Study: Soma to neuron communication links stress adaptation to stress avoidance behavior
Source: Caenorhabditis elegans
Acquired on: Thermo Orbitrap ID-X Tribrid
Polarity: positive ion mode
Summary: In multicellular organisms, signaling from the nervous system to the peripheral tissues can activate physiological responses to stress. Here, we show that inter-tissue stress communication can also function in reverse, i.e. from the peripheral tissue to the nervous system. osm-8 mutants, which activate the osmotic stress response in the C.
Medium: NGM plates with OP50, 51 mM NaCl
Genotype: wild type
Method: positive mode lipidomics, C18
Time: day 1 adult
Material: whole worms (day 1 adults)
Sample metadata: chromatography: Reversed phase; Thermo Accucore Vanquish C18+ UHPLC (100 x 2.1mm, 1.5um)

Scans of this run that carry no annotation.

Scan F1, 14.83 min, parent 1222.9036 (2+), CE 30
822.5992 : 100
639.5315 : 68
763.5193 : 55
823.6011 : 48
640.5388 : 30
617.5524 : 18
1061.3628 : 11
218.4818 : 11
606.2638 : 11
763.3677 : 10

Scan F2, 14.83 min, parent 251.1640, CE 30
86.6164 : 100
67.2507 : 88
110.5605 : 87
210.2209 : 86
59.5936 : 85
231.9718 : 82
117.0682 : 82
92.7091 : 80

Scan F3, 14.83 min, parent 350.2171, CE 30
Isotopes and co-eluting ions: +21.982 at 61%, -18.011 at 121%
186.9677 : 100
275.2491 : 97
95.9577 : 97
77.8918 : 87
311.1822 : 80
132.1300 : 79

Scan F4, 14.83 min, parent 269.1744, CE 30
101.8523 : 100
207.4898 : 98
130.5110 : 93
169.2178 : 91

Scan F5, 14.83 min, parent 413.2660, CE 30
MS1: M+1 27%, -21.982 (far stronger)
413.2679 : 100
88.1119 : 30
248.9268 : 25
200.0268 : 24

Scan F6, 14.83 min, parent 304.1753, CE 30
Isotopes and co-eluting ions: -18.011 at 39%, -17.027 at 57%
288.1074 : 100
89.0759 : 80
202.7879 : 78
78.0168 : 76
69.0258 : 75
253.0663 : 74

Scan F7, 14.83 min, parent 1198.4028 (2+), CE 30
184.0730 : 100
822.6027 : 49
763.5142 : 29
823.5925 : 25
395.9489 : 21
168.1519 : 20

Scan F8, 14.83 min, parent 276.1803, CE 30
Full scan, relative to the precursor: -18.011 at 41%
211.5071 : 100
62.6822 : 91
52.1051 : 88
96.7580 : 83
130.0916 : 78
78.5890 : 76

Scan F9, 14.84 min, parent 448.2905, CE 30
88.1120 : 100
95.0822 : 39
52.0315 : 36
195.0539 : 33

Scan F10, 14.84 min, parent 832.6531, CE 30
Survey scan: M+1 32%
184.0730 : 100
774.5969 : 10
433.1877 : 5
226.9700 : 4

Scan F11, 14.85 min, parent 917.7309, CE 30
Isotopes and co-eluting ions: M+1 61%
184.0731 : 100
300.0147 : 8
800.6192 : 7
504.3466 : 7
301.0133 : 6
518.3636 : 5
851.5817 : 3
155.1178 : 3
104.1063 : 3
115.9948 : 3

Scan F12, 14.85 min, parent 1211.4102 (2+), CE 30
184.0728 : 100
822.5915 : 28
823.5963 : 18
639.5431 : 16
621.7485 : 14
520.4155 : 13

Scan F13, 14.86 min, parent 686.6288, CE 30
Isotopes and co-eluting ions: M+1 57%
113.0595 : 100
218.9194 : 99
657.9376 : 82

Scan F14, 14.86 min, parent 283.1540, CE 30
249.0688 : 100
214.1317 : 100
204.7715 : 98
72.2813 : 97

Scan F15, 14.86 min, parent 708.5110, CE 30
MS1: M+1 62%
495.2660 : 100
551.3284 : 96
607.3904 : 64
663.4557 : 32
567.5211 : 14
185.1631 : 11
552.3326 : 10
439.2010 : 9
185.1423 : 9
126.8850 : 8
316.3579 : 8
193.8956 : 8

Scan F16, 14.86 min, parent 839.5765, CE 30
184.0731 : 100
185.0770 : 8
162.9560 : 5

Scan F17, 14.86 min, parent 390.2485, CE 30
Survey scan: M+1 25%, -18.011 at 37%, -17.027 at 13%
149.0231 : 100
167.0335 : 11
71.0856 : 9
156.8564 : 7

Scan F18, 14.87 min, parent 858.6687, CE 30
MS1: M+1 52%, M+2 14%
184.0731 : 100
800.6157 : 8

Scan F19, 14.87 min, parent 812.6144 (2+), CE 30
184.0731 : 100
812.6147 : 7

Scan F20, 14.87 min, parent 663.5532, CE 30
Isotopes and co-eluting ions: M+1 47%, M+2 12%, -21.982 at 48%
663.5553 : 100
495.2657 : 76
551.3281 : 43
439.2038 : 19
607.3895 : 17
496.2667 : 10
552.3343 : 7
603.5323 : 5
383.1414 : 4
495.3592 : 2

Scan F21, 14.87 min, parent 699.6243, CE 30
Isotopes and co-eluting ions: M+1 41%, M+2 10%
113.0601 : 100
95.5582 : 76
77.1482 : 73
121.6878 : 72
351.5652 : 68
286.0894 : 67
110.6192 : 63
128.6203 : 63

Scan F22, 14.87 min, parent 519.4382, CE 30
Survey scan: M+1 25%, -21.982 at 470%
519.4412 : 100
59.0603 : 12
95.0860 : 11
258.8013 : 11

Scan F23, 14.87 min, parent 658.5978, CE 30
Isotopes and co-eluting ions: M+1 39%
97.1010 : 100
400.9192 : 42
113.0591 : 39
346.1360 : 39
125.1319 : 38
298.8422 : 38
602.0726 : 38
107.9556 : 37

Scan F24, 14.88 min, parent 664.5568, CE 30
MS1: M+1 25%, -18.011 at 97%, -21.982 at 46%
664.5603 : 100
496.2693 : 85
552.3312 : 45
495.2652 : 39
608.3923 : 19
440.2070 : 19
551.3319 : 14
439.2010 : 11
607.3903 : 5
300.1481 : 5
135.0444 : 5
151.1627 : 4

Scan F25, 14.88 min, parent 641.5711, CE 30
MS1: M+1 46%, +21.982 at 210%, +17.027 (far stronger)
97.1009 : 100
111.1166 : 87
307.9582 : 78
470.8785 : 76
78.9002 : 76
113.0606 : 58

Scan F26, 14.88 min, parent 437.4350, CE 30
149.0235 : 100
89.0595 : 60
423.7172 : 57
368.4417 : 48
97.1152 : 47
99.0546 : 46

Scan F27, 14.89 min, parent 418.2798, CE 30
88.1120 : 100
194.2207 : 40
102.1279 : 39
115.9913 : 35

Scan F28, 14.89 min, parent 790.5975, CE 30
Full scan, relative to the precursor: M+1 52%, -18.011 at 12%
184.0731 : 100
185.0765 : 18
186.0780 : 4
591.5716 : 4
86.0964 : 3
102.0548 : 3

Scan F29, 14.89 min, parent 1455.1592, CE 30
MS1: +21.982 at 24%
184.0732 : 100
800.6165 : 9
227.0819 : 7
848.7654 : 7
1198.6525 : 6

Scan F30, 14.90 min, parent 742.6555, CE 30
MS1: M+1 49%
88.1119 : 100
601.5561 : 7
97.1009 : 4
83.0858 : 3
338.2768 : 3

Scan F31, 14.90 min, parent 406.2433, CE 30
97.1009 : 100
57.0699 : 90
83.0856 : 90
287.1965 : 59
348.4048 : 58
225.9628 : 55
84.0703 : 50

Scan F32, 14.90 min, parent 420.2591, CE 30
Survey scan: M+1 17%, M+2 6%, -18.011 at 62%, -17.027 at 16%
55.9478 : 100
135.8107 : 93
337.0443 : 91
65.3460 : 87

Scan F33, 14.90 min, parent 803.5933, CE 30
184.0731 : 100
185.0765 : 30
186.0775 : 20
86.0962 : 3

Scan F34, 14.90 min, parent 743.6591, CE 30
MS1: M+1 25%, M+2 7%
88.1119 : 100
603.5328 : 23
89.1151 : 11
602.5582 : 5
97.1012 : 4
95.0856 : 3

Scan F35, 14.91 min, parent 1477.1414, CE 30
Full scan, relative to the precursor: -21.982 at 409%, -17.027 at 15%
639.5335 : 100
822.5976 : 89
763.5259 : 66
184.0738 : 50
617.5446 : 35
1259.6914 : 21
1212.5159 : 18
1210.7977 : 18
417.2639 : 17
1438.8378 : 17
722.6896 : 15
221.0382 : 15
224.0068 : 13

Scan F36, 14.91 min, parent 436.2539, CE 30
149.0234 : 100
167.0347 : 32
115.4900 : 14
60.3053 : 12

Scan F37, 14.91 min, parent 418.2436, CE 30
109.1529 : 100
220.5592 : 92
188.3086 : 91
72.9930 : 89
106.6205 : 89
120.7105 : 84

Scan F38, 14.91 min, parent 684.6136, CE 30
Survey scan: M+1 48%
463.7859 : 100
423.4647 : 97
118.9236 : 93
365.3049 : 93
115.1205 : 88
583.3156 : 85

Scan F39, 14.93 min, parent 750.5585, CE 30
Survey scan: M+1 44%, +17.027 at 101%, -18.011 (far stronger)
88.1118 : 100
184.0737 : 17
185.0769 : 10
707.4927 : 8
728.4562 : 7
481.3695 : 6
727.4224 : 6
643.2646 : 6
280.9094 : 6
109.1028 : 6

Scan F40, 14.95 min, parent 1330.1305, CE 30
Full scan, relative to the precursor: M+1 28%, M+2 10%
173.0807 : 100
835.1683 : 67
355.0902 : 64
179.1924 : 61
244.0495 : 55
